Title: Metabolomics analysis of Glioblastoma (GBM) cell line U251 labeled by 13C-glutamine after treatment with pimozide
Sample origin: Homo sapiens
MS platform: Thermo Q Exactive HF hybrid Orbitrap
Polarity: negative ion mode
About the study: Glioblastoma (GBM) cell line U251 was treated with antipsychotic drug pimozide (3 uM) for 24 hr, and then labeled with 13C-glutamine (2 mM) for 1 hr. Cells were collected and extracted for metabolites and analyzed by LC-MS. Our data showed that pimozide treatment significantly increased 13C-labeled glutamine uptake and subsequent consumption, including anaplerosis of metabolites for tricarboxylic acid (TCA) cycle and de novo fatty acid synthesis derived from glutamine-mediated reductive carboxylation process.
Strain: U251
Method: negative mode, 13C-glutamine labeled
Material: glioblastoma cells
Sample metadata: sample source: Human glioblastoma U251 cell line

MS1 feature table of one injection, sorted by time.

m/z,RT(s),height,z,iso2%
96.976,734,2.8e5,-,-
168.018,734,1.4e5,-,-
148.016,736,2.1e5,-,-
197.009,737,1.6e5,-,-
286.911,742,1.5e5,1,-
227.985,745,3.4e5,-,-
356.993,746,9.9e5,1,33
191.020,746,4.8e5,-,-
147.029,746,1.9e5,-,-
133.014,746,1.8e5,-,-
244.996,747,2.2e5,-,-
130.993,751,1.4e5,-,-
144.991,751,1.7e5,-,-
61.017,752,2.4e5,-,-
207.049,752,6.9e5,-,-
279.016,752,5.3e5,1,5
277.020,752,1.3e5,1,-
297.026,753,1.1e6,1,-
300.023,753,4.1e5,-,-
207.033,753,2.4e5,-,-
269.011,753,2.4e5,-,-
337.057,753,2.0e5,-,-
60.016,754,4.4e5,-,-
105.960,754,1.5e5,-,-
155.874,755,5.0e5,-,-
157.872,755,3.7e5,-,-
248.973,755,4.8e5,-,-
341.049,755,1.4e5,-,-
301.018,755,3.8e5,-,-
193.017,756,1.1e6,1,-
165.019,757,9.6e5,-,-
147.029,757,1.5e5,-,-
339.053,757,5.7e5,-,-
397.025,757,2.6e5,1,-
260.965,758,2.5e5,-,-
262.962,758,1.7e5,-,-
224.989,759,8.9e5,-,-
178.880,765,1.4e5,-,-
135.971,767,1.4e5,-,-
287.984,770,2.4e5,-,-
187.043,773,7.6e5,-,-
131.071,773,2.7e5,-,-
215.092,773,1.7e5,-,-
187.861,774,2.3e5,-,-
189.858,776,1.4e5,-,-
231.931,778,2.4e5,-,-
204.944,779,3.7e5,-,-
182.988,779,3.3e5,-,-
274.880,779,1.3e5,-,-
233.048,782,2.8e5,-,-
131.071,789,1.6e5,-,-
178.957,793,1.4e5,-,-
86.008,795,1.7e5,-,-
222.090,797,3.7e5,1,29
254.100,797,2.8e5,1,-
146.046,800,4.5e5,-,-
164.836,800,1.1e6,1,12
158.847,800,2.3e5,-,-
210.877,800,1.4e5,-,-
172.098,801,1.3e5,-,-
86.008,803,1.5e5,-,-
115.076,808,4.0e5,-,-
183.066,828,8.1e5,1,1
179.035,844,2.9e5,1,-
487.305,848,1.4e5,1,33
119.053,853,2.4e5,1,-
173.082,857,5.8e5,1,-
171.066,858,6.2e5,1,-
136.863,862,3.1e5,-,-
134.865,862,8.6e5,-,-
187.098,862,5.0e5,-,-
132.868,862,8.3e5,-,-
146.939,863,2.8e5,-,-
145.087,866,1.8e5,-,-
204.066,870,2.1e5,1,-
159.056,873,1.6e5,-,-
190.928,873,5.9e5,-,-
207.066,876,3.0e5,1,-
259.001,877,2.6e5,-,-
91.004,885,1.1e6,-,-
178.978,888,4.8e5,-,-
244.985,888,1.6e5,-,-
200.129,888,3.5e5,1,-
256.955,888,2.2e5,-,-
230.956,888,1.4e5,-,-
86.008,889,2.1e5,-,-
275.103,890,2.3e5,1,-
211.097,890,1.4e5,-,-
173.082,893,7.8e5,1,1
261.134,893,1.6e5,-,-
199.097,894,2.3e5,-,-
573.271,896,3.6e5,1,9
354.052,899,4.0e5,-,-
206.973,905,1.7e5,-,-
525.118,906,5.1e5,1,9
237.077,919,7.4e5,-,-
255.087,927,2.5e5,-,-
249.032,931,5.7e5,-,-
229.108,931,1.4e5,1,-
171.103,935,3.2e5,-,-
137.024,935,8.2e5,1,-
237.077,935,1.9e5,1,-
256.155,936,2.1e5,-,-
145.087,938,5.8e5,-,-
227.092,938,5.9e5,1,2
357.239,939,1.6e5,-,-
223.029,939,1.7e5,-,-
221.082,939,1.7e5,1,-
173.082,941,2.9e5,-,-
209.095,942,1.7e5,-,-
185.082,942,2.4e5,1,-
231.124,944,2.0e5,1,-
192.989,945,1.6e5,-,-
237.077,947,2.1e5,1,-
213.056,947,2.0e5,-,-
257.103,952,1.6e5,1,-
211.000,953,2.2e5,-,-
291.007,954,4.4e5,-,-
276.991,954,4.0e5,-,-
138.020,954,2.7e5,-,-
273.016,954,1.7e5,-,-
154.974,955,1.4e5,-,-
275.150,958,1.4e5,1,-
383.218,959,1.4e5,1,-
243.123,962,1.3e5,1,-
245.139,962,2.2e5,1,-
241.108,964,1.3e5,1,-
193.051,970,1.3e5,1,-
235.926,974,1.5e5,-,-
159.103,975,5.2e5,1,-
257.139,982,1.5e5,-,-
239.092,987,2.4e5,-,-
207.066,994,2.0e5,1,-
224.996,994,1.4e5,-,-
289.165,994,1.4e5,-,-
308.998,995,5.4e5,-,-
239.092,996,2.2e5,-,-
245.002,996,1.8e5,1,-
257.139,1001,1.9e5,1,-
187.098,1002,2.1e5,1,-
323.013,1006,3.2e5,1,-
168.103,1006,2.5e5,1,-
231.006,1007,3.6e5,1,-
170.987,1008,2.0e5,-,-
215.129,1008,1.9e5,1,-
230.987,1009,1.7e5,-,-
233.082,1009,1.4e5,1,-
152.997,1010,1.9e5,-,-
159.103,1011,2.9e5,-,-
293.006,1011,2.3e5,-,-
183.004,1011,1.5e5,-,-
294.982,1011,2.0e5,-,-
92.996,1013,1.5e5,-,-
247.001,1013,1.1e6,1,-
211.097,1013,9.6e5,1,-
228.990,1013,8.6e5,-,-
176.998,1013,3.7e5,-,-
239.092,1013,2.5e5,-,-
208.984,1013,2.3e5,1,-
242.987,1013,1.5e5,-,-
326.988,1018,2.9e5,-,-
215.129,1020,7.3e5,1,-
171.103,1024,1.9e5,1,-
341.004,1029,4.6e5,1,-
152.035,1029,2.1e5,1,-
355.021,1029,3.2e5,1,5
205.009,1029,1.6e5,-,-
278.152,1029,1.6e5,-,-
368.998,1029,1.5e5,-,-
310.163,1029,5.4e5,1,-
241.010,1030,2.4e5,-,-
209.085,1030,2.3e5,1,-
289.009,1030,1.7e5,-,-
173.118,1030,4.5e5,1,-
232.985,1030,1.7e5,-,-
351.008,1031,1.9e5,-,-
337.030,1031,1.6e5,-,-
357.061,1033,4.0e5,1,-
269.081,1034,2.0e5,1,-
223.000,1036,3.5e5,-,-
190.994,1036,1.8e5,-,-
329.233,1036,1.6e5,1,-
279.007,1036,9.4e5,1,-
252.990,1036,1.3e5,-,-
259.001,1037,2.6e5,-,-
401.087,1037,2.0e5,-,-
274.994,1039,1.7e5,-,-
174.999,1039,1.6e5,-,-
358.994,1039,2.9e5,1,-
248.997,1039,2.8e5,-,-
246.981,1042,1.2e6,-,-
373.011,1042,3.7e5,-,-
255.006,1045,1.7e5,-,-
321.017,1045,1.5e5,1,-
387.028,1049,1.6e5,-,-
307.000,1049,2.1e5,-,-
220.984,1049,2.3e5,1,-
238.995,1050,4.8e5,-,-
218.988,1050,3.1e5,-,-
240.990,1050,4.5e5,-,-
260.996,1050,3.0e5,1,-
229.144,1051,4.7e5,1,-
310.996,1051,3.8e5,-,-
130.992,1052,2.3e5,-,-
194.988,1052,2.9e5,-,-
391.000,1054,3.1e5,-,-
268.985,1054,2.6e5,1,-
202.994,1056,1.9e5,-,-
273.016,1056,2.0e5,1,-
173.118,1057,1.7e5,-,-
269.139,1057,2.8e5,1,-
405.017,1057,2.6e5,-,-
339.008,1058,2.9e5,-,-
311.014,1060,1.8e5,-,-
235.097,1060,2.2e5,1,-
324.992,1062,2.0e5,-,-
144.992,1062,1.8e5,-,-
278.987,1062,5.4e5,1,-
94.995,1062,2.7e5,-,-
281.003,1062,2.5e5,1,-
269.139,1063,2.7e5,1,-
305.082,1064,3.6e5,1,-
303.007,1064,2.2e5,-,-
220.984,1064,2.3e5,1,-
213.149,1064,1.9e5,1,-
262.993,1065,2.4e5,1,-
245.002,1065,2.4e5,-,-
276.991,1065,1.6e5,-,-
289.069,1065,5.4e5,-,-
280.984,1065,1.8e5,-,-
287.012,1066,2.5e5,-,-
227.129,1066,3.0e5,-,-
259.001,1068,3.0e5,1,-
240.990,1070,1.1e6,-,-
326.988,1070,2.1e5,-,-
343.020,1071,1.7e5,-,-
291.007,1071,3.2e5,-,-
187.134,1072,1.4e5,-,-
214.994,1072,1.5e5,-,-
207.102,1072,4.7e5,-,-
255.066,1072,3.8e5,1,-
302.987,1072,1.4e5,-,-
252.097,1072,4.2e5,1,-
329.004,1072,3.1e5,1,-
315.181,1073,3.3e5,1,-
437.024,1073,1.4e5,-,-
423.007,1073,2.4e5,-,-
283.001,1074,2.4e5,-,-
282.982,1076,5.2e5,1,-
328.987,1076,2.7e5,1,-
234.983,1076,2.1e5,1,59
194.090,1076,2.0e5,-,-
319.001,1077,1.6e5,-,-
243.160,1078,5.9e5,1,-
258.981,1079,6.6e5,1,-
272.997,1079,2.2e5,-,-
305.003,1080,5.3e5,-,-
294.982,1080,1.7e5,-,-
361.011,1080,3.5e5,-,-
326.988,1082,1.7e5,-,-
356.997,1084,4.1e5,-,-
318.982,1084,2.7e5,1,-
134.865,1084,2.2e5,-,-
296.978,1084,2.6e5,-,-
320.997,1085,3.8e5,-,-
132.868,1085,2.2e5,-,-
346.994,1087,3.4e5,1,-
300.991,1087,2.4e5,-,-
307.019,1087,1.5e5,-,-
440.996,1088,1.3e5,-,-
336.992,1088,1.4e5,-,-
209.155,1088,6.4e5,1,-
455.014,1088,1.5e5,-,-
321.132,1088,2.8e5,1,-
389.003,1088,1.4e5,1,-
177.092,1089,8.9e5,1,-
284.997,1090,1.6e5,-,-
274.976,1090,9.7e5,1,-
191.108,1090,8.5e5,1,-
322.993,1094,3.5e5,-,-
332.997,1094,1.8e5,-,-
353.004,1095,1.7e5,-,-
379.000,1095,4.4e5,1,-
487.020,1098,1.3e5,-,-
338.988,1098,3.6e5,1,-
374.986,1098,2.4e5,-,-
337.009,1100,1.9e5,-,-
241.144,1103,5.0e5,1,-
146.966,1103,3.9e5,-,-
325.009,1103,2.6e5,1,-
293.175,1104,3.6e5,-,-
257.175,1104,1.7e5,-,-
298.994,1106,1.8e5,-,-
323.150,1108,3.6e5,1,-
350.988,1109,1.5e5,-,-
353.197,1109,1.4e5,1,-
370.993,1109,1.7e5,1,-
356.976,1112,1.3e5,-,-
396.987,1113,1.6e5,1,-
343.000,1115,2.9e5,-,-
355.000,1117,2.5e5,-,-
231.931,1121,2.2e5,-,-
431.184,1124,1.4e5,1,-
195.139,1127,2.3e5,1,-
224.093,1127,2.0e5,1,-
340.984,1129,1.3e5,-,-
192.929,1131,1.6e5,-,-
293.175,1133,2.0e5,-,-
360.989,1135,1.7e5,-,-
372.989,1136,2.2e5,-,-
210.077,1137,3.0e5,-,-
236.093,1139,1.6e5,-,-
323.150,1144,1.8e5,1,-
253.083,1148,4.2e5,1,-
275.165,1161,4.3e5,1,-
239.067,1184,1.8e5,1,-
233.154,1194,1.1e6,-,-
234.158,1195,1.8e5,-,-
118.924,1204,6.0e5,-,-
158.939,1204,1.8e5,-,-
117.929,1205,2.1e5,-,-
249.149,1224,1.7e5,-,-
520.909,1232,2.0e5,-,-
86.008,1244,1.9e5,-,-
387.156,1245,3.9e5,-,-
182.988,1255,1.1e6,-,-
387.156,1259,2.7e5,-,-
228.994,1265,5.0e5,-,-
86.008,1286,2.2e5,-,-
86.008,1291,1.9e5,-,-
398.233,1300,4.3e5,1,-
146.966,1305,2.3e5,-,-
248.973,1307,1.7e5,-,-
113.926,1309,2.8e5,-,-
117.919,1309,1.6e5,-,-
146.922,1310,1.6e5,-,-
102.932,1311,2.7e5,-,-
396.218,1311,1.7e5,1,-
101.934,1312,1.1e6,-,-
145.923,1312,5.9e5,-,-
142.929,1312,2.8e5,-,-
116.921,1313,6.3e5,-,-
98.939,1313,4.7e5,-,-
141.924,1313,4.0e5,-,-
377.272,1314,4.9e5,1,10
355.158,1319,5.3e5,1,6
134.895,1319,4.0e5,-,-
162.982,1320,1.5e5,-,-
99.926,1327,1.0e6,-,-
135.971,1327,1.3e6,-,-
333.938,1327,5.9e5,-,-
401.925,1327,4.1e5,-,-
218.988,1327,3.4e5,-,-
265.950,1327,3.3e5,-,-
68.996,1327,3.2e5,-,-
469.912,1327,3.0e5,-,-
255.770,1327,2.8e5,-,-
247.892,1327,2.7e5,-,-
197.963,1327,2.5e5,-,-
139.002,1327,2.3e5,-,-
268.985,1327,2.0e5,-,-
278.972,1327,1.8e5,-,-
356.886,1327,1.5e5,-,-
262.975,1327,1.3e6,-,-
656.885,1327,1.2e6,-,-
189.837,1327,1.2e6,-,-
230.766,1327,1.1e6,-,-
374.906,1327,1.1e6,-,-
238.931,1327,1.0e6,-,-
187.839,1327,1.0e6,-,-
534.924,1327,1.0e6,-,-
329.844,1327,1.0e6,-,-
227.793,1327,9.7e5,-,-
442.893,1327,8.6e5,-,-
333.839,1327,8.0e5,-,-
602.912,1327,7.8e5,-,-
134.047,1327,7.5e5,-,-
510.880,1327,6.8e5,-,-
104.954,1327,6.3e5,-,-
168.924,1327,5.9e5,-,-
724.872,1327,5.8e5,-,-
236.758,1327,5.5e5,-,-
194.989,1327,5.5e5,-,-
108.935,1327,5.1e5,-,-
308.916,1327,5.0e5,-,-
191.835,1327,4.3e5,-,-
578.868,1327,4.3e5,-,-
159.869,1327,3.7e5,-,-
233.827,1327,3.6e5,-,-
376.904,1327,3.5e5,-,-
127.897,1327,3.5e5,-,-
240.928,1327,3.2e5,-,-
130.968,1327,3.2e5,-,-
332.921,1327,3.1e5,-,-
670.899,1327,2.9e5,-,-
233.943,1327,2.9e5,-,-
468.898,1327,2.6e5,-,-
400.909,1327,2.6e5,-,-
110.934,1327,2.6e5,-,-
444.890,1327,2.6e5,-,-
